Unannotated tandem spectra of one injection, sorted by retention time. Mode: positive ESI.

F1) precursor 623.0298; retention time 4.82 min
269.937 ... 6 / 287.949 ... 5 / 289.940 ... 7 / 290.928 ... 6 / 291.942 ... 5 / 311.952 ... 6 / 329.959 ... 4 / 331.952 ... 14 / 351.964 ... 13 / 353.950 ... 7 / 373.958 ... 6 / 393.972 ... 21 / 395.967 ... 5 / 413.976 ... 17 / 414.952 ... 3 / 415.969 ... 13 / 416.962 ... 4 / 455.988 ... 21 / 457.981 ... 5 / 475.992 ... 23 / 477.003 ... 3 / 477.988 ... 43 / 478.995 ... 8 / 540.006 ... 100 / 541.008 ... 10 / 558.017 ... 30 / 559.013 ... 5 / 623.033 ... 90.

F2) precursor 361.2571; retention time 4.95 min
109.102 ... 3 / 121.103 ... 3 / 147.118 ... 4 / 148.076 ... 2 / 149.100 ... 2 / 149.133 ... 3 / 159.115 ... 3 / 225.065 ... 2 / 239.082 ... 3 / 240.089 ... 7 / 241.099 ... 6 / 253.097 ... 12 / 253.134 ... 3 / 254.102 ... 4 / 257.191 ... 4 / 265.216 ... 3 / 267.115 ... 2 / 267.148 ... 3 / 275.197 ... 9 / 277.136 ... 3 / 280.123 ... 9 / 293.211 ... 10 / 294.219 ... 3 / 295.144 ... 100 / 296.147 ... 24 / 297.148 ... 4 / 313.156 ... 13 / 314.158 ... 3.

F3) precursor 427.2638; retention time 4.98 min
119.083 ... 6 / 120.083 ... 6 / 153.099 ... 5 / 167.089 ... 5 / 171.099 ... 5 / 210.062 ... 6 / 226.956 ... 5 / 230.115 ... 6 / 247.166 ... 7 / 253.199 ... 7 / 261.117 ... 6 / 271.130 ... 5 / 273.159 ... 5 / 273.194 ... 6 / 317.187 ... 5 / 355.259 ... 12 / 367.138 ... 5 / 369.257 ... 11 / 387.178 ... 8 / 399.200 ... 5 / 425.168 ... 13 / 425.209 ... 7 / 425.257 ... 11 / 427.267 ... 100.

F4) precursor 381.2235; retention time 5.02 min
135.080 ... 5 / 138.093 ... 5 / 140.116 ... 6 / 144.107 ... 5 / 145.108 ... 8 / 190.952 ... 5 / 197.131 ... 7 / 209.082 ... 5 / 209.135 ... 5 / 213.126 ... 5 / 271.166 ... 5 / 283.207 ... 6 / 319.068 ... 5 / 319.170 ... 5 / 367.249 ... 5 / 379.208 ... 14 / 379.249 ... 8 / 379.294 ... 6 / 381.226 ... 100.

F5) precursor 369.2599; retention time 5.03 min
107.052 ... 2 / 140.122 ... 2 / 142.940 ... 2 / 145.093 ... 2 / 161.134 ... 2 / 172.940 ... 2 / 187.080 ... 2 / 193.114 ... 1 / 203.141 ... 2 / 211.106 ... 2 / 229.147 ... 2 / 235.051 ... 2 / 240.135 ... 2 / 243.215 ... 2 / 245.946 ... 2 / 259.164 ... 2 / 263.170 ... 2 / 302.234 ... 2 / 310.989 ... 2 / 325.177 ... 2 / 325.214 ... 2 / 328.174 ... 5 / 337.130 ... 2 / 350.153 ... 2 / 353.232 ... 2 / 367.201 ... 5 / 367.248 ... 11 / 369.259 ... 100.

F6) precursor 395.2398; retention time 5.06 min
117.052 ... 8 / 129.071 ... 10 / 131.090 ... 6 / 136.082 ... 10 / 149.080 ... 7 / 161.086 ... 8 / 184.175 ... 7 / 193.154 ... 6 / 235.135 ... 12 / 245.115 ... 6 / 245.186 ... 6 / 249.193 ... 9 / 276.114 ... 8 / 352.192 ... 6 / 352.301 ... 7 / 357.202 ... 10 / 393.229 ... 9 / 395.240 ... 100.

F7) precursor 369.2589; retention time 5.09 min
108.090 ... 5 / 117.073 ... 8 / 119.086 ... 11 / 122.092 ... 5 / 131.081 ... 5 / 133.099 ... 12 / 134.107 ... 6 / 135.071 ... 7 / 135.122 ... 8 / 141.078 ... 6 / 145.106 ... 12 / 147.116 ... 16 / 149.098 ... 15 / 157.100 ... 5 / 161.135 ... 7 / 163.098 ... 6 / 163.117 ... 12 / 173.134 ... 10 / 191.089 ... 5 / 199.145 ... 6 / 229.198 ... 7 / 257.183 ... 8 / 275.202 ... 31 / 276.205 ... 9 / 313.190 ... 11 / 367.201 ... 19 / 367.248 ... 100 / 369.258 ... 53.

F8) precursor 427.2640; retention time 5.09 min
95.088 ... 6 / 102.091 ... 7 / 107.087 ... 6 / 133.103 ... 7 / 155.045 ... 5 / 157.111 ... 7 / 183.114 ... 5 / 190.961 ... 8 / 195.041 ... 5 / 215.064 ... 5 / 215.144 ... 9 / 225.156 ... 8 / 259.221 ... 6 / 261.135 ... 5 / 275.201 ... 17 / 283.204 ... 7 / 305.075 ... 6 / 322.167 ... 5 / 337.132 ... 5 / 347.127 ... 5 / 349.187 ... 5 / 368.187 ... 6 / 385.195 ... 11 / 407.175 ... 5 / 425.147 ... 5 / 425.194 ... 7 / 425.245 ... 27 / 427.263 ... 100.

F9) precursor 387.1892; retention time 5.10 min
102.055 ... 2 / 113.079 ... 3 / 115.070 ... 2 / 121.103 ... 4 / 135.121 ... 2 / 145.100 ... 4 / 157.098 ... 3 / 160.081 ... 3 / 169.099 ... 3 / 184.137 ... 2 / 185.141 ... 3 / 193.104 ... 3 / 196.103 ... 3 / 196.124 ... 2 / 203.105 ... 2 / 225.154 ... 3 / 233.040 ... 3 / 234.185 ... 2 / 236.112 ... 2 / 255.175 ... 2 / 293.213 ... 4 / 327.081 ... 5 / 333.200 ... 11 / 351.128 ... 4 / 351.214 ... 100 / 352.222 ... 15 / 367.146 ... 3 / 385.164 ... 8.

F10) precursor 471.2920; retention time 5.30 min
136.083 ... 3 / 139.059 ... 3 / 147.126 ... 2 / 151.079 ... 2 / 169.106 ... 2 / 188.081 ... 2 / 203.075 ... 2 / 209.112 ... 2 / 211.073 ... 2 / 213.164 ... 4 / 215.154 ... 3 / 217.086 ... 2 / 225.123 ... 3 / 232.085 ... 2 / 232.141 ... 2 / 249.218 ... 2 / 257.154 ... 3 / 276.163 ... 3 / 286.124 ... 3 / 353.197 ... 5 / 356.096 ... 2 / 360.059 ... 3 / 373.337 ... 2 / 435.270 ... 3 / 469.284 ... 2 / 469.330 ... 3 / 471.292 ... 100.

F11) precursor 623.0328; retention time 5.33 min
204.974 ... 5 / 247.935 ... 6 / 287.948 ... 6 / 289.941 ... 11 / 290.925 ... 7 / 291.945 ... 5 / 292.922 ... 5 / 309.954 ... 6 / 329.950 ... 6 / 331.955 ... 10 / 333.941 ... 5 / 351.962 ... 9 / 373.967 ... 5 / 393.969 ... 25 / 395.969 ... 8 / 413.977 ... 18 / 414.976 ... 5 / 415.967 ... 14 / 455.990 ... 22 / 457.984 ... 7 / 475.934 ... 5 / 475.989 ... 17 / 477.988 ... 37 / 478.986 ... 6 / 540.006 ... 100 / 541.012 ... 15 / 558.018 ... 33 / 623.031 ... 82.

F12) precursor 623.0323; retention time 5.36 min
269.930 ... 6 / 274.932 ... 6 / 287.944 ... 6 / 289.940 ... 8 / 309.953 ... 4 / 311.951 ... 4 / 329.958 ... 4 / 331.954 ... 12 / 333.958 ... 5 / 350.942 ... 4 / 351.951 ... 6 / 353.949 ... 5 / 391.964 ... 4 / 393.973 ... 22 / 395.962 ... 4 / 411.985 ... 4 / 413.978 ... 13 / 415.973 ... 16 / 455.981 ... 17 / 457.976 ... 7 / 475.991 ... 21 / 477.989 ... 37 / 478.978 ... 5 / 539.888 ... 4 / 540.006 ... 100 / 541.008 ... 11 / 558.015 ... 22 / 623.034 ... 95.

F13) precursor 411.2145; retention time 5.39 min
95.091 ... 4 / 119.078 ... 3 / 120.968 ... 3 / 121.107 ... 6 / 122.091 ... 3 / 130.071 ... 3 / 169.101 ... 4 / 175.038 ... 3 / 189.096 ... 3 / 191.040 ... 3 / 199.114 ... 3 / 216.976 ... 3 / 225.169 ... 4 / 250.955 ... 3 / 302.111 ... 3 / 309.130 ... 3 / 358.250 ... 3 / 375.173 ... 3 / 377.176 ... 3 / 385.173 ... 3 / 411.215 ... 100.

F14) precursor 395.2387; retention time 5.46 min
112.060 ... 2 / 140.074 ... 2 / 159.116 ... 3 / 166.105 ... 2 / 200.128 ... 2 / 247.137 ... 2 / 250.155 ... 2 / 273.226 ... 2 / 290.996 ... 2 / 322.185 ... 2 / 359.236 ... 2 / 363.144 ... 2 / 367.169 ... 2 / 393.245 ... 2 / 395.240 ... 100.

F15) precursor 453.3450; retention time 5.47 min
175.126 ... 1 / 187.123 ... 9 / 188.085 ... 1 / 188.128 ... 3 / 199.122 ... 1 / 201.141 ... 1 / 212.133 ... 5 / 213.131 ... 2 / 214.141 ... 1 / 225.142 ... 1 / 226.138 ... 1 / 227.155 ... 5 / 228.152 ... 1 / 239.160 ... 1 / 271.218 ... 1 / 283.210 ... 1 / 296.226 ... 1 / 297.223 ... 1 / 355.237 ... 11 / 356.183 ... 1 / 356.236 ... 2 / 357.228 ... 1 / 377.119 ... 1 / 450.275 ... 1 / 450.307 ... 1 / 451.287 ... 1 / 451.308 ... 1 / 453.345 ... 100.

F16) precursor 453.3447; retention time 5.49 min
104.110 ... 2 / 175.125 ... 2 / 184.063 ... 1 / 185.065 ... 1 / 187.126 ... 14 / 188.129 ... 2 / 211.119 ... 1 / 212.081 ... 1 / 212.131 ... 6 / 213.138 ... 3 / 214.144 ... 2 / 225.142 ... 2 / 226.146 ... 2 / 227.156 ... 9 / 228.155 ... 2 / 241.158 ... 1 / 241.173 ... 1 / 269.179 ... 1 / 271.212 ... 1 / 283.213 ... 1 / 297.228 ... 2 / 343.233 ... 1 / 355.240 ... 14 / 356.238 ... 5 / 357.245 ... 2 / 450.312 ... 1 / 451.316 ... 2 / 453.346 ... 100.

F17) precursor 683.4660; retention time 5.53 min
99.065 ... 3 / 107.050 ... 5 / 194.078 ... 4 / 211.146 ... 3 / 213.168 ... 4 / 227.112 ... 3 / 333.221 ... 4 / 337.233 ... 4 / 351.212 ... 11 / 351.296 ... 4 / 354.167 ... 3 / 355.136 ... 4 / 355.246 ... 7 / 359.193 ... 3 / 365.243 ... 4 / 369.182 ... 10 / 369.223 ... 21 / 370.224 ... 3 / 373.198 ... 3 / 376.091 ... 5 / 459.254 ... 3 / 464.214 ... 4 / 464.244 ... 4 / 481.225 ... 4 / 621.992 ... 4 / 622.049 ... 5 / 681.456 ... 5 / 683.467 ... 100.

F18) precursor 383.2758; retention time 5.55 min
113.019 ... 4 / 116.054 ... 5 / 159.084 ... 5 / 171.093 ... 6 / 192.122 ... 6 / 195.110 ... 5 / 227.147 ... 5 / 253.178 ... 5 / 275.174 ... 5 / 292.211 ... 6 / 301.209 ... 5 / 381.228 ... 5 / 381.262 ... 15 / 383.270 ... 100.

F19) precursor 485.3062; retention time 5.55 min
108.086 ... 6 / 130.045 ... 6 / 169.066 ... 6 / 188.133 ... 6 / 197.132 ... 6 / 201.157 ... 10 / 228.198 ... 5 / 255.160 ... 5 / 284.046 ... 5 / 285.251 ... 5 / 300.113 ... 5 / 311.144 ... 7 / 321.212 ... 5 / 326.173 ... 6 / 402.092 ... 5 / 426.476 ... 5 / 440.282 ... 6 / 454.307 ... 5 / 482.266 ... 5 / 485.304 ... 100.

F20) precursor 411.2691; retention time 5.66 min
104.103 ... 4 / 121.032 ... 4 / 163.115 ... 3 / 193.120 ... 4 / 216.976 ... 5 / 239.169 ... 3 / 258.039 ... 3 / 264.265 ... 5 / 287.222 ... 3 / 313.170 ... 3 / 341.137 ... 3 / 369.150 ... 4 / 372.222 ... 4 / 409.214 ... 10 / 409.254 ... 14 / 411.274 ... 100.

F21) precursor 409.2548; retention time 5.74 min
109.066 ... 3 / 117.077 ... 3 / 147.104 ... 3 / 155.067 ... 2 / 159.120 ... 5 / 163.141 ... 2 / 186.136 ... 3 / 192.942 ... 3 / 197.136 ... 2 / 293.213 ... 3 / 301.190 ... 2 / 313.843 ... 3 / 326.176 ... 3 / 343.159 ... 4 / 361.189 ... 10 / 362.182 ... 4 / 364.209 ... 2 / 371.273 ... 2 / 407.118 ... 2 / 409.254 ... 100.

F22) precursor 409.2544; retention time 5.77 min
105.071 ... 11 / 105.088 ... 8 / 109.077 ... 8 / 121.013 ... 6 / 121.033 ... 8 / 142.932 ... 7 / 145.099 ... 15 / 146.110 ... 7 / 157.107 ... 10 / 158.109 ... 8 / 159.117 ... 12 / 161.136 ... 7 / 171.119 ... 9 / 172.074 ... 8 / 185.135 ... 7 / 187.155 ... 14 / 199.146 ... 6 / 215.187 ... 9 / 239.173 ... 6 / 253.201 ... 19 / 254.175 ... 7 / 254.211 ... 7 / 255.182 ... 6 / 255.207 ... 12 / 275.122 ... 6 / 307.229 ... 7 / 394.117 ... 6 / 409.255 ... 100.

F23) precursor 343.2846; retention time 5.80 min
95.089 ... 5 / 107.086 ... 4 / 109.103 ... 6 / 119.083 ... 4 / 121.104 ... 5 / 125.099 ... 5 / 133.101 ... 5 / 135.119 ... 4 / 145.105 ... 5 / 147.122 ... 9 / 153.093 ... 8 / 159.116 ... 5 / 161.138 ... 5 / 167.106 ... 7 / 169.121 ... 4 / 173.124 ... 4 / 184.077 ... 6 / 187.139 ... 7 / 229.191 ... 7 / 247.206 ... 15 / 257.192 ... 11 / 264.264 ... 3 / 265.216 ... 20 / 266.219 ... 4 / 275.200 ... 31 / 276.198 ... 8 / 293.210 ... 100 / 294.218 ... 24.

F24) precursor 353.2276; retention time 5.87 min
109.106 ... 7 / 117.076 ... 5 / 119.091 ... 8 / 124.998 ... 12 / 135.073 ... 6 / 152.056 ... 5 / 163.109 ... 6 / 167.118 ... 6 / 171.106 ... 6 / 184.074 ... 100 / 185.079 ... 11 / 189.050 ... 8 / 245.071 ... 5 / 252.054 ... 5 / 256.270 ... 6 / 263.165 ... 7 / 264.267 ... 65 / 265.235 ... 7 / 265.263 ... 6 / 266.274 ... 6 / 351.240 ... 6.

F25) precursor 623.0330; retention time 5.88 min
125.992 ... 5 / 204.975 ... 5 / 245.939 ... 4 / 269.940 ... 6 / 289.946 ... 7 / 290.926 ... 5 / 291.929 ... 4 / 309.952 ... 5 / 311.931 ... 4 / 329.953 ... 4 / 331.953 ... 14 / 333.951 ... 4 / 351.955 ... 11 / 353.951 ... 5 / 373.967 ... 4 / 393.968 ... 17 / 395.964 ... 5 / 413.978 ... 13 / 415.972 ... 13 / 455.987 ... 20 / 457.982 ... 9 / 475.899 ... 4 / 475.994 ... 19 / 477.989 ... 35 / 540.004 ... 89 / 541.008 ... 15 / 558.016 ... 30 / 623.031 ... 100.

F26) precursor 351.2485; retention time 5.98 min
98.988 ... 2 / 109.103 ... 3 / 113.969 ... 2 / 121.102 ... 4 / 125.003 ... 5 / 125.068 ... 3 / 135.113 ... 3 / 153.127 ... 1 / 171.118 ... 1 / 175.155 ... 1 / 184.073 ... 35 / 185.078 ... 3 / 187.111 ... 2 / 199.152 ... 2 / 209.092 ... 2 / 210.954 ... 2 / 228.979 ... 2 / 231.155 ... 2 / 234.921 ... 1 / 264.228 ... 3 / 264.266 ... 15 / 265.268 ... 3 / 266.278 ... 2 / 273.149 ... 1 / 333.194 ... 1 / 349.183 ... 2 / 349.230 ... 2 / 351.248 ... 100.

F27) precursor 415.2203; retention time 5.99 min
95.086 ... 2 / 107.047 ... 1 / 109.101 ... 3 / 113.096 ... 1 / 119.091 ... 1 / 121.105 ... 1 / 132.055 ... 1 / 149.133 ... 1 / 159.123 ... 2 / 190.949 ... 2 / 193.120 ... 1 / 216.972 ... 1 / 223.128 ... 1 / 231.087 ... 2 / 256.216 ... 1 / 279.171 ... 1 / 324.332 ... 1 / 353.185 ... 1 / 355.197 ... 1 / 361.176 ... 1 / 361.234 ... 12 / 362.237 ... 3 / 367.150 ... 1 / 379.145 ... 4 / 379.242 ... 100 / 380.182 ... 2 / 380.248 ... 23 / 415.221 ... 3.

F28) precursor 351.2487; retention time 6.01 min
96.085 ... 6 / 107.086 ... 5 / 109.107 ... 4 / 124.999 ... 8 / 171.101 ... 5 / 184.071 ... 100 / 185.068 ... 7 / 203.054 ... 5 / 264.267 ... 47 / 265.265 ... 4 / 290.208 ... 5 / 295.150 ... 4 / 311.190 ... 5 / 349.181 ... 4 / 349.248 ... 6 / 351.248 ... 86.

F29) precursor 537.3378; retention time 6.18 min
137.140 ... 1 / 148.001 ... 1 / 149.998 ... 1 / 155.069 ... 1 / 184.074 ... 2 / 188.070 ... 2 / 189.073 ... 1 / 192.112 ... 1 / 199.091 ... 1 / 215.086 ... 1 / 232.086 ... 1 / 243.109 ... 1 / 265.128 ... 1 / 337.224 ... 1 / 343.225 ... 1 / 365.271 ... 1 / 397.175 ... 1 / 422.256 ... 1 / 534.779 ... 1 / 537.338 ... 100.

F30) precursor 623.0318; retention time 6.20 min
125.993 ... 6 / 233.193 ... 5 / 248.979 ... 5 / 287.951 ... 8 / 289.944 ... 13 / 291.941 ... 5 / 311.948 ... 5 / 329.958 ... 5 / 331.948 ... 10 / 333.954 ... 5 / 351.955 ... 11 / 352.939 ... 4 / 353.962 ... 6 / 371.965 ... 4 / 373.963 ... 8 / 391.952 ... 4 / 393.968 ... 21 / 413.971 ... 13 / 415.972 ... 14 / 455.989 ... 18 / 457.990 ... 7 / 475.993 ... 26 / 477.983 ... 40 / 540.004 ... 100 / 541.007 ... 17 / 558.005 ... 30 / 559.026 ... 6 / 623.031 ... 66.

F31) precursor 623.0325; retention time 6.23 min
245.938 ... 4 / 247.930 ... 4 / 267.943 ... 5 / 269.942 ... 6 / 289.940 ... 6 / 290.926 ... 6 / 309.951 ... 5 / 311.948 ... 8 / 331.956 ... 14 / 351.963 ... 8 / 352.945 ... 4 / 353.954 ... 7 / 393.971 ... 23 / 394.975 ... 7 / 395.957 ... 4 / 413.976 ... 12 / 415.966 ... 15 / 455.987 ... 16 / 457.988 ... 6 / 475.993 ... 22 / 477.990 ... 38 / 478.983 ... 5 / 494.006 ... 5 / 540.006 ... 100 / 541.002 ... 11 / 558.017 ... 32 / 559.021 ... 5 / 623.032 ... 97.

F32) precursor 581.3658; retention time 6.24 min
95.090 ... 3 / 109.097 ... 3 / 112.054 ... 3 / 131.087 ... 3 / 179.059 ... 3 / 184.072 ... 4 / 214.064 ... 3 / 221.025 ... 3 / 240.001 ... 3 / 253.128 ... 3 / 578.332 ... 3 / 581.363 ... 100.

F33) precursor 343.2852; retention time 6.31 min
97.042 ... 6 / 98.988 ... 8 / 109.105 ... 11 / 121.106 ... 7 / 129.087 ... 6 / 135.145 ... 7 / 139.109 ... 7 / 148.126 ... 9 / 151.109 ... 5 / 159.123 ... 7 / 161.129 ... 10 / 163.047 ... 6 / 184.074 ... 100 / 185.078 ... 8 / 186.084 ... 7 / 243.223 ... 6 / 250.252 ... 31 / 251.250 ... 6 / 261.213 ... 10 / 264.263 ... 54 / 265.279 ... 12 / 279.230 ... 18 / 280.229 ... 9 / 301.101 ... 10 / 301.142 ... 20 / 302.132 ... 6 / 327.074 ... 6 / 341.257 ... 7.

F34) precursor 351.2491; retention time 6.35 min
95.053 ... 3 / 119.090 ... 3 / 125.002 ... 11 / 133.062 ... 3 / 135.077 ... 4 / 145.103 ... 4 / 157.099 ... 3 / 159.095 ... 5 / 161.130 ... 3 / 167.148 ... 3 / 169.101 ... 3 / 173.139 ... 3 / 184.030 ... 4 / 184.074 ... 100 / 185.076 ... 7 / 186.075 ... 6 / 208.208 ... 4 / 242.164 ... 3 / 249.221 ... 3 / 264.217 ... 6 / 264.268 ... 64 / 265.231 ... 4 / 265.269 ... 14 / 275.200 ... 5 / 276.211 ... 3 / 304.186 ... 3 / 327.133 ... 3 / 351.253 ... 11.

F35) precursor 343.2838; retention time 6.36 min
95.089 ... 6 / 105.037 ... 8 / 109.082 ... 5 / 149.137 ... 6 / 184.028 ... 5 / 184.073 ... 100 / 185.079 ... 6 / 209.156 ... 4 / 223.096 ... 4 / 233.202 ... 4 / 250.241 ... 11 / 251.258 ... 8 / 262.263 ... 4 / 264.259 ... 34 / 265.274 ... 9 / 279.234 ... 7 / 301.133 ... 12 / 302.146 ... 4 / 327.064 ... 8 / 328.056 ... 4.

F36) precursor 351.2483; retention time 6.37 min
95.068 ... 2 / 96.069 ... 3 / 121.106 ... 4 / 124.977 ... 3 / 125.000 ... 12 / 135.121 ... 3 / 147.109 ... 3 / 159.128 ... 2 / 184.035 ... 6 / 184.074 ... 100 / 185.080 ... 11 / 198.226 ... 4 / 200.076 ... 3 / 220.139 ... 3 / 256.257 ... 3 / 257.266 ... 2 / 264.188 ... 2 / 264.268 ... 52 / 265.247 ... 4 / 265.274 ... 9 / 266.263 ... 4 / 271.204 ... 4 / 275.207 ... 4.

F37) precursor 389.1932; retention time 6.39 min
121.099 ... 5 / 135.123 ... 6 / 147.117 ... 5 / 149.027 ... 5 / 180.958 ... 5 / 184.070 ... 8 / 216.985 ... 7 / 223.071 ... 6 / 225.014 ... 4 / 225.046 ... 15 / 240.197 ... 5 / 252.128 ... 4 / 264.269 ... 10 / 275.204 ... 5 / 276.204 ... 4 / 282.060 ... 4 / 289.059 ... 5 / 289.099 ... 12 / 299.058 ... 7 / 305.240 ... 4 / 321.242 ... 4 / 362.283 ... 6 / 389.190 ... 100.

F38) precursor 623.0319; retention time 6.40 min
125.993 ... 6 / 245.942 ... 4 / 248.976 ... 4 / 269.933 ... 6 / 287.949 ... 4 / 289.946 ... 4 / 291.938 ... 4 / 329.952 ... 4 / 331.955 ... 12 / 349.968 ... 3 / 351.944 ... 5 / 351.965 ... 6 / 352.942 ... 5 / 353.953 ... 6 / 393.972 ... 18 / 413.971 ... 14 / 415.973 ... 12 / 455.985 ... 16 / 457.980 ... 12 / 475.992 ... 18 / 477.924 ... 4 / 477.986 ... 36 / 478.989 ... 6 / 540.005 ... 100 / 541.011 ... 13 / 558.017 ... 26 / 559.029 ... 4 / 623.033 ... 82.

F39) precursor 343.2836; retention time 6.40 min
105.048 ... 5 / 123.072 ... 4 / 125.002 ... 7 / 133.078 ... 4 / 139.111 ... 4 / 163.076 ... 11 / 183.126 ... 5 / 184.040 ... 8 / 184.074 ... 100 / 185.023 ... 5 / 185.076 ... 4 / 221.168 ... 5 / 250.254 ... 7 / 256.267 ... 8 / 261.223 ... 4 / 264.270 ... 32 / 265.275 ... 7 / 266.265 ... 5 / 277.214 ... 7 / 279.234 ... 4 / 301.141 ... 7 / 325.145 ... 4 / 341.212 ... 7.

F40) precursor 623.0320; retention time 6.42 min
247.935 ... 5 / 267.939 ... 6 / 287.952 ... 6 / 289.942 ... 12 / 290.924 ... 7 / 291.939 ... 9 / 309.944 ... 5 / 331.960 ... 15 / 333.952 ... 5 / 349.970 ... 6 / 351.961 ... 14 / 353.955 ... 7 / 373.965 ... 6 / 391.980 ... 6 / 393.971 ... 26 / 411.976 ... 7 / 413.968 ... 11 / 414.950 ... 5 / 415.975 ... 19 / 455.990 ... 20 / 457.979 ... 10 / 475.997 ... 25 / 477.992 ... 33 / 540.008 ... 100 / 541.015 ... 10 / 558.016 ... 35 / 559.022 ... 5 / 623.032 ... 90.

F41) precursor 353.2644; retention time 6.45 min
95.064 ... 2 / 98.992 ... 4 / 104.108 ... 2 / 111.048 ... 2 / 125.002 ... 12 / 129.073 ... 2 / 131.086 ... 6 / 135.114 ... 3 / 149.137 ... 2 / 151.111 ... 2 / 151.963 ... 2 / 167.076 ... 2 / 173.119 ... 2 / 184.074 ... 100 / 185.082 ... 3 / 193.106 ... 2 / 242.107 ... 2 / 262.258 ... 3 / 264.214 ... 6 / 264.268 ... 50 / 265.272 ... 11 / 305.246 ... 2 / 351.251 ... 4.

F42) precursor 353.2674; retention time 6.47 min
98.991 ... 4 / 107.081 ... 2 / 121.096 ... 3 / 125.000 ... 11 / 131.076 ... 2 / 184.074 ... 100 / 185.081 ... 5 / 201.069 ... 2 / 256.269 ... 4 / 262.250 ... 2 / 264.198 ... 3 / 264.267 ... 56 / 265.240 ... 4 / 265.268 ... 15 / 275.189 ... 2 / 351.252 ... 4.

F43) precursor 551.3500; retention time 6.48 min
184.075 ... 3 / 207.111 ... 3 / 211.139 ... 3 / 229.168 ... 3 / 232.097 ... 4 / 285.134 ... 4 / 296.901 ... 3 / 315.195 ... 3 / 331.172 ... 3 / 351.253 ... 4 / 363.177 ... 3 / 367.230 ... 3 / 379.246 ... 6 / 549.297 ... 3 / 551.354 ... 100.

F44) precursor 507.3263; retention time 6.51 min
104.103 ... 6 / 120.050 ... 6 / 125.004 ... 6 / 136.097 ... 5 / 155.072 ... 6 / 183.006 ... 5 / 184.073 ... 12 / 199.084 ... 5 / 259.112 ... 5 / 267.112 ... 5 / 299.193 ... 6 / 318.144 ... 5 / 351.214 ... 5 / 383.117 ... 5 / 397.236 ... 5 / 446.174 ... 5 / 451.273 ... 6 / 507.323 ... 100.

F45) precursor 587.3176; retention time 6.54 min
95.085 ... 5 / 149.032 ... 6 / 171.003 ... 7 / 187.154 ... 6 / 232.129 ... 7 / 245.080 ... 100 / 246.079 ... 7 / 248.024 ... 5 / 251.000 ... 6 / 321.156 ... 7 / 365.229 ... 90 / 366.228 ... 14 / 401.238 ... 6 / 567.392 ... 5 / 585.382 ... 5 / 587.320 ... 71.

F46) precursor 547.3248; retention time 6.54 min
97.105 ... 6 / 98.067 ... 5 / 110.109 ... 4 / 121.030 ... 5 / 121.076 ... 8 / 133.102 ... 5 / 145.105 ... 9 / 149.026 ... 100 / 150.032 ... 14 / 163.116 ... 5 / 167.023 ... 5 / 195.004 ... 6 / 198.972 ... 5 / 205.161 ... 4 / 223.088 ... 8 / 233.180 ... 5 / 234.901 ... 4 / 275.197 ... 13 / 306.320 ... 7 / 330.269 ... 4 / 345.250 ... 4 / 360.078 ... 4 / 395.197 ... 6 / 462.235 ... 4 / 486.167 ... 4 / 507.289 ... 4.

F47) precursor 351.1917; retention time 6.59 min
95.092 ... 2 / 96.080 ... 2 / 98.974 ... 2 / 104.106 ... 2 / 107.089 ... 3 / 121.109 ... 2 / 125.003 ... 15 / 183.092 ... 2 / 184.074 ... 100 / 185.060 ... 2 / 185.080 ... 3 / 250.115 ... 2 / 256.262 ... 4 / 264.202 ... 3 / 264.270 ... 70 / 265.275 ... 17 / 266.277 ... 4 / 351.193 ... 7.

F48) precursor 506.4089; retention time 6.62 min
104.109 ... 3 / 125.007 ... 3 / 138.095 ... 2 / 184.072 ... 5 / 195.003 ... 2 / 251.138 ... 2 / 275.198 ... 3 / 278.247 ... 2 / 341.186 ... 2 / 506.407 ... 100.

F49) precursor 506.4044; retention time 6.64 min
104.107 ... 6 / 135.006 ... 4 / 184.056 ... 10 / 184.076 ... 9 / 216.979 ... 4 / 257.168 ... 4 / 261.029 ... 4 / 371.134 ... 10 / 506.409 ... 100.

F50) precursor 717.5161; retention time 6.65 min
102.098 ... 5 / 108.089 ... 4 / 135.115 ... 4 / 145.101 ... 5 / 164.117 ... 4 / 184.073 ... 100 / 185.054 ... 6 / 187.109 ... 5 / 189.160 ... 4 / 266.186 ... 4 / 275.201 ... 16 / 293.213 ... 24 / 294.216 ... 7 / 371.100 ... 5 / 371.225 ... 4 / 373.156 ... 5 / 375.257 ... 4 / 379.136 ... 4 / 413.220 ... 5 / 473.227 ... 5 / 542.488 ... 7 / 543.488 ... 7 / 666.465 ... 10 / 667.487 ... 4 / 679.472 ... 16 / 680.492 ... 7 / 715.385 ... 6 / 715.422 ... 7.

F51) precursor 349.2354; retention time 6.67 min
95.056 ... 7 / 121.103 ... 7 / 124.999 ... 12 / 184.073 ... 100 / 224.073 ... 6 / 264.269 ... 50 / 265.270 ... 7.

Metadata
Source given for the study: animalia
Acquired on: maXis
Preparation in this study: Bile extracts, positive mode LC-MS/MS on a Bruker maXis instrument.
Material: bile
Method: positive mode LC-MS/MS, maXis
Study: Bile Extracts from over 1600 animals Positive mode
